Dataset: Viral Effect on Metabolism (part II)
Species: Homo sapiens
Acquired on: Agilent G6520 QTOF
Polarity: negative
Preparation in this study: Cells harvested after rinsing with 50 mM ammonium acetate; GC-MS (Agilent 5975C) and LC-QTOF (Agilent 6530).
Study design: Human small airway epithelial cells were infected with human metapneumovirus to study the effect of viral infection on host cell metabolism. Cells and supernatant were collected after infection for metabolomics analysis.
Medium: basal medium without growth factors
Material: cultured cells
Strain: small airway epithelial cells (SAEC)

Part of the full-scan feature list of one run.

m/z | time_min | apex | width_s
404.232 | 30.07 | 1.1e3 | 38
582.365 | 30.10 | 1.5e3 | 35
277.054 | 30.10 | 1.2e3 | 13
194.941 | 30.12 | 1.8e3 | 11
210.924 | 30.12 | 1.4e3 | 18
344.993 | 30.14 | 2.0e3 | 50
461.292 | 30.14 | 1.7e3 | 24
369.099 | 30.14 | 1.1e3 | 13
347.088 | 30.15 | 1.2e3 | 40
473.286 | 30.17 | 1.5e3 | 94
397.139 | 30.17 | 1.3e3 | 27
372.112 | 30.19 | 1.2e3 | 18
463.279 | 30.24 | 1.1e3 | 7
304.169 | 30.29 | 1.2e3 | 51
418.249 | 30.32 | 1.4e3 | 158
423.094 | 30.34 | 1.2e3 | 27
366.053 | 30.35 | 1.6e3 | 229
480.970 | 30.35 | 1.3e3 | 175
194.985 | 30.35 | 1.3e3 | 50
444.972 | 30.37 | 2.0e3 | 167
292.892 | 30.37 | 1.7e3 | 17
391.239 | 30.39 | 1.3e3 | 45
435.282 | 30.40 | 1.1e3 | 9
195.038 | 30.42 | 1.5e3 | 29
248.055 | 30.45 | 2.2e3 | 8
263.041 | 30.47 | 2.8e3 | 188
307.012 | 30.47 | 2.1e3 | 43
369.103 | 30.49 | 1.2e3 | 20
388.134 | 30.50 | 1.3e3 | 80
582.366 | 30.50 | 1.2e3 | 118
372.108 | 30.52 | 1.3e3 | 33
462.277 | 30.52 | 1.1e3 | 10
318.146 | 30.54 | 1.4e3 | 9
271.027 | 30.55 | 2.9e3 | 90
263.106 | 30.55 | 1.5e3 | 8
334.143 | 30.55 | 1.3e3 | 35
352.089 | 30.55 | 1.2e3 | 25
210.921 | 30.57 | 1.4e3 | 8
459.302 | 30.57 | 1.3e3 | 17
327.017 | 30.59 | 2.2e3 | 25
194.985 | 30.59 | 1.3e3 | 45
156.950 | 30.60 | 1.6e3 | 5
449.287 | 30.62 | 1.4e3 | 41
369.099 | 30.64 | 1.3e3 | 20
435.273 | 30.64 | 1.2e3 | 31
390.252 | 30.65 | 1.7e3 | 33
480.967 | 30.67 | 1.4e3 | 22
461.296 | 30.67 | 1.2e3 | 7
225.080 | 30.72 | 2.7e3 | 115
116.999 | 30.72 | 1.2e3 | 124
145.035 | 30.72 | 1.1e3 | 58
180.992 | 30.74 | 2.9e3 | 170
183.009 | 30.74 | 1.2e3 | 60
473.290 | 30.75 | 1.2e3 | 11
194.939 | 30.77 | 2.2e3 | 240
461.290 | 30.77 | 1.4e3 | 55
327.019 | 30.82 | 2.2e3 | 13
325.183 | 30.82 | 1.5e3 | 44
122.968 | 30.84 | 2.3e3 | 256
344.990 | 30.84 | 1.8e3 | 23
383.119 | 30.84 | 1.4e3 | 135
176.983 | 30.85 | 1.2e3 | 110
369.102 | 30.87 | 1.5e3 | 36
372.109 | 30.87 | 1.3e3 | 27
316.064 | 30.87 | 1.2e3 | 82
325.184 | 30.89 | 1.2e3 | 32
367.062 | 30.92 | 1.1e3 | 23
365.258 | 30.94 | 1.3e3 | 10
183.007 | 30.95 | 1.3e3 | 12
254.022 | 30.95 | 1.2e3 | 29
334.144 | 30.97 | 1.3e3 | 25
434.287 | 31.00 | 1.6e3 | 20
480.970 | 31.00 | 1.3e3 | 53
269.247 | 31.02 | 1.4e3 | 73
248.052 | 31.05 | 1.9e3 | 103
530.965 | 31.05 | 1.2e3 | 139
307.013 | 31.09 | 2.0e3 | 14
292.891 | 31.09 | 1.4e3 | 50
276.050 | 31.09 | 1.2e3 | 78
286.912 | 31.10 | 1.6e3 | 325
341.029 | 31.12 | 1.8e3 | 334
347.011 | 31.12 | 1.6e3 | 21
309.012 | 31.15 | 1.3e3 | 12
269.044 | 31.19 | 1.6e3 | 98
199.171 | 31.19 | 1.4e3 | 13
258.919 | 31.19 | 1.3e3 | 9
391.235 | 31.20 | 1.2e3 | 9
344.998 | 31.25 | 1.5e3 | 5
210.922 | 31.27 | 1.6e3 | 48
287.101 | 31.30 | 1.3e3 | 37
235.048 | 31.30 | 1.1e3 | 12
115.076 | 31.32 | 1.7e3 | 61
365.251 | 31.32 | 1.2e3 | 13
544.965 | 31.34 | 1.7e3 | 345
156.950 | 31.35 | 1.6e3 | 34
434.287 | 31.35 | 1.1e3 | 11
263.101 | 31.37 | 1.3e3 | 48
459.307 | 31.37 | 1.2e3 | 32
311.169 | 31.39 | 1.4e3 | 191
352.092 | 31.39 | 1.1e3 | 20
361.189 | 31.40 | 1.2e3 | 70
248.055 | 31.45 | 1.6e3 | 14
196.997 | 31.47 | 2.1e3 | 62
390.251 | 31.47 | 1.3e3 | 53
344.991 | 31.49 | 1.7e3 | 17
254.022 | 31.49 | 1.3e3 | 22
327.016 | 31.50 | 2.5e3 | 117
430.974 | 31.55 | 1.7e3 | 199
211.065 | 31.59 | 2.4e3 | 112
352.086 | 31.60 | 1.2e3 | 19
271.081 | 31.62 | 3.0e3 | 6
186.975 | 31.64 | 1.5e3 | 82
237.091 | 31.65 | 1.6e3 | 106
292.890 | 31.65 | 1.4e3 | 34
194.057 | 31.67 | 1.6e3 | 168
291.103 | 31.67 | 1.6e3 | 14
344.996 | 31.67 | 1.4e3 | 14
365.251 | 31.70 | 1.4e3 | 34
195.039 | 31.70 | 1.2e3 | 52
461.291 | 31.72 | 1.2e3 | 30
135.971 | 31.74 | 1.3e3 | 124
311.171 | 31.75 | 1.2e3 | 13
372.111 | 31.79 | 1.3e3 | 71
397.135 | 31.80 | 1.6e3 | 42
459.308 | 31.80 | 1.2e3 | 27
307.014 | 31.82 | 1.8e3 | 30
138.943 | 31.82 | 1.7e3 | 13
344.992 | 31.90 | 1.5e3 | 31
269.247 | 31.90 | 1.1e3 | 25
208.935 | 31.92 | 1.7e3 | 118
269.244 | 31.92 | 1.4e3 | 14
365.258 | 31.92 | 1.3e3 | 18
119.137 | 31.94 | 1.2e3 | 46
211.065 | 31.95 | 2.2e3 | 36
291.103 | 31.99 | 2.0e3 | 7
196.997 | 31.99 | 1.3e3 | 10
434.288 | 31.99 | 1.1e3 | 31
263.102 | 32.00 | 1.5e3 | 28
171.139 | 32.02 | 2.9e3 | 439
156.950 | 32.05 | 1.4e3 | 8
186.975 | 32.05 | 1.3e3 | 67
287.099 | 32.05 | 1.2e3 | 11
480.971 | 32.09 | 1.4e3 | 67
196.999 | 32.10 | 1.3e3 | 9
119.137 | 32.10 | 1.2e3 | 41
383.126 | 32.12 | 1.2e3 | 20
269.247 | 32.12 | 1.2e3 | 20
271.026 | 32.15 | 2.2e3 | 12
261.127 | 32.15 | 1.2e3 | 43
210.922 | 32.17 | 1.4e3 | 49
262.075 | 32.19 | 2.0e3 | 31
369.101 | 32.19 | 1.2e3 | 50
271.021 | 32.20 | 2.0e3 | 7
461.287 | 32.20 | 1.2e3 | 22
188.941 | 32.20 | 1.1e3 | 23
258.921 | 32.22 | 1.4e3 | 35
156.953 | 32.24 | 1.5e3 | 8
327.020 | 32.25 | 1.9e3 | 12
276.049 | 32.25 | 1.4e3 | 24
291.102 | 32.30 | 2.1e3 | 25
194.985 | 32.34 | 1.4e3 | 82
254.075 | 32.35 | 1.2e3 | 36
365.259 | 32.39 | 1.2e3 | 27
204.913 | 32.40 | 1.2e3 | 135
423.096 | 32.44 | 1.2e3 | 38
277.052 | 32.45 | 1.2e3 | 34
230.992 | 32.50 | 3.2e3 | 9
276.047 | 32.52 | 1.1e3 | 8
287.100 | 32.54 | 1.4e3 | 38
171.103 | 32.55 | 1.1e3 | 27
461.291 | 32.57 | 1.2e3 | 44
248.052 | 32.60 | 1.9e3 | 72
291.099 | 32.60 | 1.8e3 | 8
341.028 | 32.60 | 1.8e3 | 14
473.288 | 32.60 | 1.2e3 | 29
254.023 | 32.62 | 1.2e3 | 61
318.148 | 32.64 | 1.5e3 | 129
265.029 | 32.64 | 1.1e3 | 34
344.989 | 32.65 | 1.3e3 | 12
156.948 | 32.65 | 1.2e3 | 12
263.101 | 32.67 | 1.4e3 | 41
237.091 | 32.67 | 1.4e3 | 34
276.049 | 32.69 | 1.3e3 | 30
694.955 | 32.72 | 2.0e3 | 415
176.982 | 32.74 | 1.1e3 | 41
369.101 | 32.75 | 1.2e3 | 45
116.999 | 32.79 | 1.4e3 | 82
271.026 | 32.80 | 2.1e3 | 8
352.037 | 32.80 | 2.1e3 | 97
250.977 | 32.82 | 1.1e3 | 10
248.053 | 32.84 | 1.7e3 | 16
234.049 | 32.84 | 1.7e3 | 266
194.986 | 32.84 | 1.5e3 | 79
372.111 | 32.84 | 1.3e3 | 45
176.982 | 32.84 | 1.2e3 | 19
196.996 | 32.85 | 1.7e3 | 62
263.041 | 32.90 | 3.0e3 | 61
344.994 | 32.90 | 1.3e3 | 16
271.020 | 32.92 | 2.1e3 | 16
530.964 | 32.97 | 1.3e3 | 94
391.236 | 32.97 | 1.2e3 | 9
325.183 | 32.99 | 3.1e3 | 7
261.057 | 32.99 | 2.9e3 | 143
269.247 | 32.99 | 2.5e3 | 18
263.040 | 32.99 | 2.4e3 | 15
311.168 | 32.99 | 2.4e3 | 11
882.996 | 32.99 | 2.2e3 | 4
293.178 | 32.99 | 1.9e3 | 66
867.002 | 32.99 | 1.8e3 | 82
339.199 | 32.99 | 1.6e3 | 18
336.327 | 32.99 | 1.5e3 | 5
1031.983 | 32.99 | 1.4e3 | 5
137.028 | 32.99 | 1.4e3 | 8
297.152 | 32.99 | 1.2e3 | 31
125.008 | 32.99 | 1.2e3 | 109
459.308 | 32.99 | 1.1e3 | 44
330.984 | 33.00 | 2.8e3 | 92
337.235 | 33.00 | 2.1e3 | 365
61.989 | 33.02 | 3.4e3 | 362
186.976 | 33.04 | 1.3e3 | 10
307.012 | 33.05 | 2.2e3 | 98
447.272 | 33.07 | 1.6e3 | 84
269.044 | 33.09 | 1.5e3 | 95
210.922 | 33.10 | 1.4e3 | 20
352.090 | 33.12 | 1.3e3 | 25
263.097 | 33.12 | 1.2e3 | 5
220.065 | 33.14 | 1.9e3 | 159
248.050 | 33.14 | 1.9e3 | 13
327.019 | 33.15 | 1.6e3 | 9
237.091 | 33.15 | 1.4e3 | 28
156.951 | 33.15 | 1.3e3 | 63
274.054 | 33.17 | 3.4e3 | 422
605.997 | 33.17 | 1.1e3 | 190
212.072 | 33.17 | 1.1e3 | 14
116.073 | 33.19 | 1.3e3 | 254
235.048 | 33.20 | 1.3e3 | 16
192.904 | 33.20 | 1.1e3 | 30
271.024 | 33.24 | 2.0e3 | 51
383.123 | 33.24 | 1.1e3 | 18
269.247 | 33.25 | 1.3e3 | 67
115.076 | 33.27 | 1.6e3 | 82
339.033 | 33.30 | 3.7e3 | 421
287.100 | 33.30 | 1.4e3 | 48
263.040 | 33.32 | 2.5e3 | 7
258.921 | 33.32 | 1.4e3 | 110
352.092 | 33.32 | 1.3e3 | 16
269.044 | 33.34 | 1.7e3 | 41
263.103 | 33.34 | 1.5e3 | 20
344.990 | 33.34 | 1.5e3 | 25
174.957 | 33.35 | 1.6e3 | 54
186.975 | 33.37 | 1.4e3 | 35
262.074 | 33.40 | 1.8e3 | 101
194.056 | 33.40 | 1.6e3 | 64
232.924 | 33.42 | 3.4e3 | 70
286.914 | 33.44 | 1.1e3 | 17
196.996 | 33.45 | 1.7e3 | 53
263.099 | 33.45 | 1.4e3 | 53
448.263 | 33.47 | 1.4e3 | 49
117.001 | 33.47 | 1.4e3 | 13
235.046 | 33.47 | 1.1e3 | 12
291.101 | 33.49 | 1.9e3 | 90
286.102 | 33.50 | 3.4e3 | 223
345.089 | 33.50 | 2.1e3 | 137
383.118 | 33.50 | 1.2e3 | 21
180.992 | 33.55 | 2.7e3 | 91
334.143 | 33.55 | 1.6e3 | 138
289.074 | 33.55 | 1.3e3 | 35
255.027 | 33.59 | 2.8e3 | 332
208.935 | 33.59 | 1.7e3 | 70
176.984 | 33.60 | 1.3e3 | 18
444.973 | 33.62 | 2.1e3 | 106
248.055 | 33.62 | 1.5e3 | 12
225.080 | 33.64 | 3.1e3 | 155
263.042 | 33.64 | 3.0e3 | 33
211.065 | 33.64 | 2.4e3 | 115
448.257 | 33.69 | 1.6e3 | 7
261.125 | 33.69 | 1.2e3 | 34
347.084 | 33.69 | 1.2e3 | 20
271.083 | 33.70 | 3.7e3 | 378
341.028 | 33.70 | 1.8e3 | 69
312.986 | 33.70 | 1.6e3 | 22
286.047 | 33.72 | 1.5e3 | 116
248.051 | 33.75 | 2.1e3 | 37
334.145 | 33.75 | 1.3e3 | 15
257.046 | 33.75 | 1.3e3 | 56
301.072 | 33.75 | 1.1e3 | 46
461.292 | 33.77 | 1.3e3 | 9
277.050 | 33.79 | 1.4e3 | 16
215.036 | 33.80 | 2.6e3 | 337
383.120 | 33.80 | 1.2e3 | 24
365.261 | 33.82 | 1.3e3 | 45
188.940 | 33.84 | 1.3e3 | 111
307.014 | 33.85 | 2.0e3 | 42
293.180 | 33.85 | 1.5e3 | 10
423.096 | 33.85 | 1.3e3 | 73
287.099 | 33.87 | 1.4e3 | 19
414.252 | 33.89 | 1.5e3 | 63
248.054 | 33.90 | 1.8e3 | 13
276.048 | 33.92 | 1.5e3 | 61
269.250 | 33.92 | 1.4e3 | 8
344.989 | 33.92 | 1.4e3 | 15
269.043 | 33.95 | 1.6e3 | 13
250.033 | 33.95 | 1.4e3 | 42
194.056 | 33.95 | 1.3e3 | 21
352.089 | 33.95 | 1.1e3 | 7
186.974 | 33.97 | 1.3e3 | 19
210.920 | 33.97 | 1.1e3 | 21
347.012 | 33.99 | 1.3e3 | 101
116.997 | 33.99 | 1.2e3 | 11
143.108 | 34.00 | 2.5e3 | 395
312.988 | 34.00 | 1.4e3 | 36
263.042 | 34.02 | 2.5e3 | 10
271.019 | 34.02 | 1.9e3 | 11
334.142 | 34.02 | 1.6e3 | 19
183.008 | 34.04 | 1.5e3 | 183
344.993 | 34.04 | 1.3e3 | 14
129.092 | 34.04 | 1.2e3 | 255
204.914 | 34.04 | 1.1e3 | 22
262.073 | 34.05 | 1.8e3 | 10
230.992 | 34.07 | 3.0e3 | 7
365.109 | 34.07 | 2.1e3 | 31
341.029 | 34.07 | 1.6e3 | 10
271.025 | 34.09 | 1.9e3 | 8
444.972 | 34.09 | 1.9e3 | 25
307.014 | 34.09 | 1.9e3 | 12
480.969 | 34.10 | 1.5e3 | 82
293.178 | 34.10 | 1.4e3 | 10
125.009 | 34.10 | 1.1e3 | 11
135.971 | 34.12 | 1.4e3 | 48
237.091 | 34.14 | 1.5e3 | 55
231.003 | 34.19 | 3.8e3 | 6
157.134 | 34.19 | 2.7e3 | 6
116.971 | 34.19 | 2.5e3 | 5
235.194 | 34.19 | 2.1e3 | 6
122.977 | 34.19 | 2.0e3 | 6
141.024 | 34.19 | 2.0e3 | 6
274.069 | 34.20 | 3.5e3 | 6
265.161 | 34.20 | 3.3e3 | 6
330.999 | 34.20 | 2.8e3 | 6
227.214 | 34.20 | 2.2e3 | 6
208.947 | 34.20 | 1.8e3 | 6
307.029 | 34.20 | 1.8e3 | 6
133.005 | 34.20 | 1.7e3 | 6
345.105 | 34.20 | 1.7e3 | 5
269.058 | 34.20 | 1.4e3 | 6
263.116 | 34.20 | 1.3e3 | 5
461.313 | 34.20 | 1.1e3 | 5
232.937 | 34.22 | 3.1e3 | 6
211.076 | 34.22 | 2.5e3 | 6
215.048 | 34.22 | 2.5e3 | 5
256.249 | 34.22 | 2.5e3 | 6
220.078 | 34.22 | 1.7e3 | 5
258.935 | 34.22 | 1.4e3 | 6
155.957 | 34.22 | 1.3e3 | 5
276.063 | 34.22 | 1.2e3 | 5
225.092 | 34.24 | 3.5e3 | 6
205.066 | 34.24 | 2.2e3 | 6
174.070 | 34.24 | 2.1e3 | 6
171.150 | 34.24 | 2.1e3 | 6
241.230 | 34.24 | 1.4e3 | 5
313.001 | 34.24 | 1.4e3 | 5
280.998 | 34.25 | 3.1e3 | 6
275.119 | 34.25 | 2.3e3 | 6
365.124 | 34.25 | 2.2e3 | 6
135.972 | 34.32 | 1.2e3 | 17
271.025 | 34.34 | 2.2e3 | 9
194.056 | 34.34 | 1.6e3 | 25
265.030 | 34.34 | 1.2e3 | 28
263.042 | 34.35 | 2.6e3 | 8
237.090 | 34.35 | 1.2e3 | 29
195.045 | 34.35 | 1.1e3 | 9
248.050 | 34.39 | 2.0e3 | 17
244.985 | 34.39 | 1.2e3 | 28
361.188 | 34.40 | 1.3e3 | 9
255.028 | 34.44 | 2.6e3 | 20
234.048 | 34.44 | 1.5e3 | 15
337.237 | 34.47 | 1.5e3 | 14
196.996 | 34.50 | 1.6e3 | 16
287.101 | 34.50 | 1.5e3 | 22
210.922 | 34.50 | 1.2e3 | 9
447.272 | 34.54 | 1.4e3 | 40
119.137 | 34.55 | 1.2e3 | 11
307.010 | 34.57 | 2.1e3 | 9
257.045 | 34.57 | 1.3e3 | 32
418.246 | 34.59 | 1.1e3 | 27
263.043 | 34.64 | 2.4e3 | 9
397.138 | 34.64 | 1.3e3 | 27
365.260 | 34.65 | 1.3e3 | 29
248.050 | 34.69 | 1.9e3 | 14
347.011 | 34.69 | 1.6e3 | 20
258.921 | 34.69 | 1.3e3 | 25
286.047 | 34.79 | 1.2e3 | 38
277.052 | 34.79 | 1.2e3 | 6
132.998 | 34.80 | 1.8e3 | 35
271.018 | 34.82 | 2.0e3 | 17
261.059 | 34.82 | 1.8e3 | 13
255.028 | 34.87 | 2.7e3 | 13
